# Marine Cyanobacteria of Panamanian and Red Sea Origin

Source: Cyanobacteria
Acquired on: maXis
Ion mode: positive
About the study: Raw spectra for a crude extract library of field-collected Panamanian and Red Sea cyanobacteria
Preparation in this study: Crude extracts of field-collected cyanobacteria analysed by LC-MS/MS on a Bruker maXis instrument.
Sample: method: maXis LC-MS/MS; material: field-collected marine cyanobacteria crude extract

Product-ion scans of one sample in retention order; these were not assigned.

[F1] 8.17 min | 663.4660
m/e|intensity
121.066|6.6
159.116|6.7
259.168|6.8
331.218|6.8
333.160|4.5
337.101|5.2
365.212|6.8
375.243|6.4
376.248|7.1
395.222|4.5
415.265|4.4
441.276|7.1
661.441|10.0
663.465|100.0

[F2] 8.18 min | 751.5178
m/e|intensity
184.072|20.4
185.082|4.2
278.067|6.2
339.233|6.2
353.712|6.7
365.128|6.1
375.241|6.6
401.231|8.1
419.274|4.3
433.215|6.2
444.309|6.8
553.438|5.3
747.575|4.2
749.357|4.4
749.475|4.2
751.517|100.0

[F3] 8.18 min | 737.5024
m/e|intensity
146.979|6.1
184.073|11.3
319.800|6.0
350.227|6.1
364.149|4.1
369.231|4.3
373.284|6.6
401.225|6.6
532.327|7.3
568.895|6.1
571.364|6.4
719.355|6.0
722.511|4.3
733.569|5.6
737.499|100.0

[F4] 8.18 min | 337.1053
m/e|intensity
109.099|8.4
138.090|9.8
143.094|5.6
151.106|7.8
221.227|8.3
235.170|5.4
247.174|7.4
263.193|6.6
279.267|6.3
293.177|5.9
299.184|7.2
301.168|9.1
319.218|11.4
320.227|8.1
321.278|7.8
335.186|18.3
335.291|7.3
335.337|5.6
337.105|100.0

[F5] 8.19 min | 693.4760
m/e|intensity
89.939|4.8
184.082|5.0
186.100|7.7
209.192|7.4
217.061|7.3
293.232|7.5
359.187|8.1
365.150|5.3
375.245|8.2
395.193|6.2
404.230|6.8
408.251|6.9
451.325|8.5
691.265|6.4
691.331|4.8
691.422|7.5
693.474|100.0

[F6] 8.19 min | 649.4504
m/e|intensity
153.128|6.0
239.176|5.0
333.173|5.4
336.161|6.7
337.101|16.6
338.106|6.6
345.230|4.0
347.215|4.6
349.166|4.0
361.270|4.3
365.144|7.4
375.248|9.9
396.243|5.6
397.247|4.3
423.743|5.7
439.230|3.9
466.234|5.5
479.245|5.6
549.300|5.8
591.943|5.0
647.476|4.7
649.448|100.0

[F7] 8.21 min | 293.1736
m/e|intensity
99.044|5.2
124.073|4.9
126.091|6.9
130.038|3.9
137.131|4.9
167.183|4.6
168.138|7.9
193.124|3.8
219.208|4.7
220.207|4.6
221.116|4.4
227.177|3.9
234.220|11.2
235.163|4.9
238.218|6.5
272.186|3.8
276.269|4.3
277.254|4.0
291.198|5.4
291.230|10.2
291.263|11.0
293.173|100.0

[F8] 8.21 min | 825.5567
m/e|intensity
98.982|4.8
126.006|6.1
184.072|43.4
185.080|4.3
186.083|5.9
210.080|5.8
223.200|4.1
329.178|3.9
434.811|6.1
479.276|4.9
557.995|5.8
575.499|7.4
584.181|5.9
806.644|6.1
807.671|7.1
821.662|8.7
822.676|13.6
823.468|5.7
823.678|4.9
825.552|100.0

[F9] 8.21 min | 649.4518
m/e|intensity
141.048|4.8
212.088|4.7
293.170|3.7
308.953|4.9
331.225|4.6
335.230|4.1
337.106|8.8
338.116|10.4
343.132|3.5
344.234|3.4
346.238|4.8
361.232|6.5
365.186|8.7
370.177|4.5
452.276|5.0
492.049|3.7
503.851|5.5
542.358|5.4
630.406|4.6
646.511|3.5
647.429|5.2
649.446|100.0

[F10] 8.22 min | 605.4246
m/e|intensity
159.119|11.5
223.207|6.3
305.231|4.1
323.227|5.3
325.257|5.3
327.112|4.1
331.226|7.8
332.108|3.5
332.222|4.5
333.170|6.0
334.168|4.5
337.102|20.9
337.148|5.3
351.188|5.9
382.287|4.5
385.269|5.4
394.250|5.3
395.198|3.6
459.350|5.7
490.830|5.7
603.358|6.8
605.421|100.0

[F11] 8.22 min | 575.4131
m/e|intensity
133.085|7.8
177.113|7.1
195.168|6.6
251.274|5.5
255.134|6.2
279.166|6.4
289.214|5.5
293.170|14.7
294.181|6.2
294.208|5.3
301.144|6.6
302.140|7.8
309.272|13.4
339.184|7.6
364.221|6.6
425.169|6.8
512.000|6.1
539.440|9.4
559.302|6.3
573.223|5.8
573.390|10.3
575.411|100.0

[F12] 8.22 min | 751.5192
m/e|intensity
157.096|4.2
184.073|14.2
263.173|6.3
345.248|6.9
357.301|6.3
363.275|7.0
376.253|9.4
415.285|5.3
425.226|10.1
447.305|4.8
747.423|5.7
747.564|4.3
751.513|100.0
